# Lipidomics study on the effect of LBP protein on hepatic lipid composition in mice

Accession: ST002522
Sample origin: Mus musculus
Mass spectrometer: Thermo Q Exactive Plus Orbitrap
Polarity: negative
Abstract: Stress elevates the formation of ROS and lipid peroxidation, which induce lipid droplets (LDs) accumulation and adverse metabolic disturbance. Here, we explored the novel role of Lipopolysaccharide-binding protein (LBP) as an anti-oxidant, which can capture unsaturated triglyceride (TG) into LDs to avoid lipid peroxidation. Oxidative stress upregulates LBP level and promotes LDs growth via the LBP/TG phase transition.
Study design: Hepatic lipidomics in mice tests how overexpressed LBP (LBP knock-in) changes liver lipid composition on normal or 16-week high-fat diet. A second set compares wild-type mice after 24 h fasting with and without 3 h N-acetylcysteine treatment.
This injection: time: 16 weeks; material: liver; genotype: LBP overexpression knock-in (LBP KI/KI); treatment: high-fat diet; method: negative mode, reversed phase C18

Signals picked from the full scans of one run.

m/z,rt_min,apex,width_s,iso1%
618.8473,13.21,4.9e4,80,-
740.7787,13.21,3.7e4,18,-
678.6010,13.23,2.3e5,7,51
668.5724,13.23,1.5e5,7,-
624.8648,13.23,9.0e4,170,-
550.8598,13.23,5.4e4,47,-
684.6114,13.25,2.4e5,7,41
674.5828,13.25,1.5e5,6,42
580.8632,13.25,7.9e4,54,-
701.6023,13.25,6.8e4,7,32
712.8340,13.25,5.0e4,37,-
608.8883,13.25,3.6e4,15,-
301.5452,13.25,3.5e4,14,-
588.6879,13.27,2.3e5,21,-
586.6858,13.27,9.1e4,22,-
587.6870,13.27,8.1e4,23,-
579.2385,13.27,5.3e4,39,-
494.6144,13.27,5.0e4,122,-
492.6140,13.27,4.8e4,25,-
1092.2986,13.27,4.1e4,66,-
669.5756,13.30,1.5e5,8,38
770.7951,13.34,3.8e4,55,-
700.4771,13.34,3.5e4,7,-
764.5023,13.37,2.7e5,6,32
842.6685,13.37,2.6e5,7,57
682.5956,13.37,1.2e5,6,53
924.5754,13.37,1.0e5,6,-
672.5669,13.37,9.3e4,6,-
827.3863,13.37,5.2e4,45,55
587.2366,13.37,4.5e4,19,-
352.7053,13.37,4.2e4,19,-
590.8195,13.37,3.5e4,37,-
832.6388,13.39,1.0e5,6,-
874.6952,13.39,7.6e4,6,-
847.6871,13.39,6.5e4,5,-
792.7886,13.39,4.7e4,134,-
468.8323,13.39,4.3e4,58,-
634.8874,13.39,4.2e4,71,-
672.7930,13.39,3.8e4,25,-
678.6008,13.41,1.3e5,7,46
556.8777,13.41,9.9e4,166,-
249.9621,13.41,5.0e4,145,-
314.9304,13.41,4.5e4,119,-
574.8469,13.41,4.0e4,33,-
526.8644,13.41,3.7e4,14,-
527.3558,13.41,3.6e4,40,-
482.8724,13.41,3.5e4,48,-
760.5074,13.44,2.1e5,7,-
668.5720,13.44,8.2e4,5,-
401.9230,13.44,8.0e4,190,-
1018.7373,13.44,6.1e4,5,-
639.8529,13.44,3.8e4,74,-
479.8656,13.44,3.6e4,14,-
332.9197,13.46,7.4e4,170,-
734.8248,13.46,7.3e4,141,-
438.8711,13.46,5.2e4,84,-
250.9796,13.46,3.8e4,39,-
527.8681,13.46,3.7e4,28,-
215.0631,13.48,5.1e4,26,-
493.8498,13.48,4.2e4,100,-
608.8063,13.48,3.5e4,28,-
264.9327,13.48,3.5e4,55,-
805.6188,13.50,4.3e4,18,-
309.1690,13.50,4.2e4,86,-
1209.5744,13.50,3.8e4,7,-
472.3332,13.50,3.7e4,59,-
221.8406,13.50,3.6e4,73,-
1131.6344,13.53,1.8e5,8,71
917.6450,13.53,1.6e5,5,55
849.6578,13.53,1.5e5,8,59
985.6322,13.53,1.3e5,8,55
1199.6217,13.53,1.0e5,7,-
989.6439,13.53,8.2e4,5,53
1057.6303,13.53,7.6e4,7,-
1053.6198,13.53,7.5e4,5,57
1005.6149,13.53,6.5e4,5,-
799.6636,13.53,6.2e4,7,-
214.9217,13.53,5.8e4,5,-
294.1771,13.53,5.5e4,15,-
396.8901,13.53,5.4e4,136,-
1267.6090,13.53,5.3e4,7,-
1193.6030,13.53,5.2e4,5,-
1121.6055,13.53,4.3e4,7,-
911.6477,13.53,4.0e4,5,-
1125.6165,13.55,6.8e4,5,41
214.9508,13.57,5.8e4,71,-
872.6787,13.60,1.3e5,7,47
454.8443,13.60,3.8e4,44,-
363.8735,13.62,3.5e4,22,-
379.9191,13.64,4.2e4,113,-
579.8388,13.64,3.6e4,18,-
660.8201,13.68,7.2e4,34,-
760.8384,13.68,4.2e4,76,-
514.8166,13.68,4.1e4,101,-
458.8630,13.71,4.3e4,11,-
522.8310,13.71,4.0e4,29,-
530.8624,13.73,2.4e5,173,-
366.8723,13.73,4.0e4,11,-
605.8848,13.73,4.0e4,44,-
370.8841,13.75,6.1e4,69,-
214.9923,13.75,5.1e4,32,-
412.8495,13.75,4.6e4,258,-
460.8222,13.75,4.5e4,114,-
392.8535,13.75,4.2e4,78,-
400.8451,13.75,4.1e4,78,-
253.1063,13.75,4.1e4,55,-
248.8853,13.75,3.8e4,149,-
256.8611,13.75,3.8e4,23,-
780.5335,13.78,2.1e5,5,-
760.6034,13.78,1.7e5,6,-
698.6265,13.78,1.2e5,5,-
430.9253,13.78,9.0e4,167,-
390.8896,13.78,8.6e4,143,-
244.8863,13.78,4.7e4,105,-
238.8685,13.78,4.3e4,47,-
216.0175,13.78,4.0e4,11,-
536.8807,13.80,1.4e5,170,-
301.5399,13.80,1.1e5,15,-
640.8370,13.80,1.0e5,168,-
404.9266,13.80,7.0e4,119,-
634.8209,13.80,6.8e4,134,-
410.8619,13.80,5.6e4,107,-
792.8555,13.80,5.5e4,140,-
447.9059,13.80,4.5e4,19,-
257.2104,13.80,4.4e4,59,-
468.8323,13.80,4.4e4,41,-
363.9402,13.80,4.2e4,141,-
430.8587,13.80,4.1e4,74,-
772.7973,13.80,4.1e4,11,-
394.8504,13.80,3.9e4,78,-
594.8512,13.80,3.8e4,8,-
332.8577,13.80,3.7e4,54,-
494.8337,13.80,3.7e4,59,-
604.8074,13.80,3.5e4,37,-
436.8748,13.82,1.5e5,174,-
468.8936,13.82,1.4e5,173,-
666.8368,13.82,1.4e5,170,-
604.8683,13.82,1.2e5,103,-
620.5950,13.82,9.4e4,7,-
765.5168,13.82,8.7e4,5,-
301.5462,13.82,8.1e4,4,-
385.9363,13.82,7.5e4,120,-
566.8999,13.82,6.8e4,114,-
470.8692,13.82,5.5e4,77,-
384.8723,13.82,5.1e4,27,-
614.8288,13.82,4.4e4,31,-
478.8481,13.82,3.9e4,18,-
523.0865,13.82,3.5e4,15,-
679.5776,13.85,2.1e5,7,67
702.5190,13.85,1.1e5,5,-
521.9102,13.85,7.0e4,89,-
782.8266,13.85,6.2e4,62,-
540.8177,13.85,6.0e4,15,-
469.1071,13.85,5.7e4,17,-
475.8836,13.85,4.9e4,55,-
740.8426,13.85,4.8e4,114,-
582.8056,13.85,4.7e4,38,-
303.1428,13.85,4.3e4,29,-
870.7995,13.85,4.2e4,19,-
386.9372,13.85,3.8e4,27,-
209.1164,13.85,3.7e4,19,-
225.0749,13.85,3.5e4,27,-
924.6708,13.87,1.3e5,5,65
724.8684,13.87,1.2e5,142,-
215.0637,13.87,5.8e4,58,-
802.8124,13.87,5.5e4,42,-
392.8930,13.87,5.1e4,224,-
257.1012,13.87,4.3e4,78,-
476.7946,13.87,4.1e4,136,-
428.9589,13.87,3.9e4,62,-
227.1634,13.87,3.9e4,30,-
846.6549,13.89,1.9e5,7,54
938.5911,13.89,1.7e5,7,43
861.7017,13.89,9.0e4,6,-
696.6112,13.89,8.3e4,7,-
336.9394,13.89,7.2e4,47,-
488.8899,13.89,7.0e4,152,-
537.8972,13.89,6.3e4,141,-
201.9391,13.89,3.8e4,26,-
391.8936,13.89,3.8e4,51,-
798.8058,13.89,3.8e4,52,-
395.9055,13.89,3.7e4,86,-
436.8917,13.89,3.7e4,97,-
648.8506,13.91,5.3e4,100,-
590.8196,13.91,4.6e4,45,-
608.8881,13.91,4.6e4,19,-
630.8088,13.91,3.7e4,25,-
810.5438,13.94,6.9e4,6,-
700.4779,13.94,3.9e4,22,-
608.8075,13.94,3.8e4,6,-
770.7943,13.94,3.7e4,51,-
562.8212,13.94,3.5e4,22,-
752.4843,13.96,2.1e5,6,43
670.5781,13.96,9.9e4,7,-
776.5297,13.96,5.7e4,6,-
650.7931,13.96,3.7e4,67,-
363.8735,13.96,3.5e4,11,-
587.2360,13.98,3.5e4,19,-
498.9124,14.01,7.5e4,170,-
411.8784,14.01,5.5e4,170,-
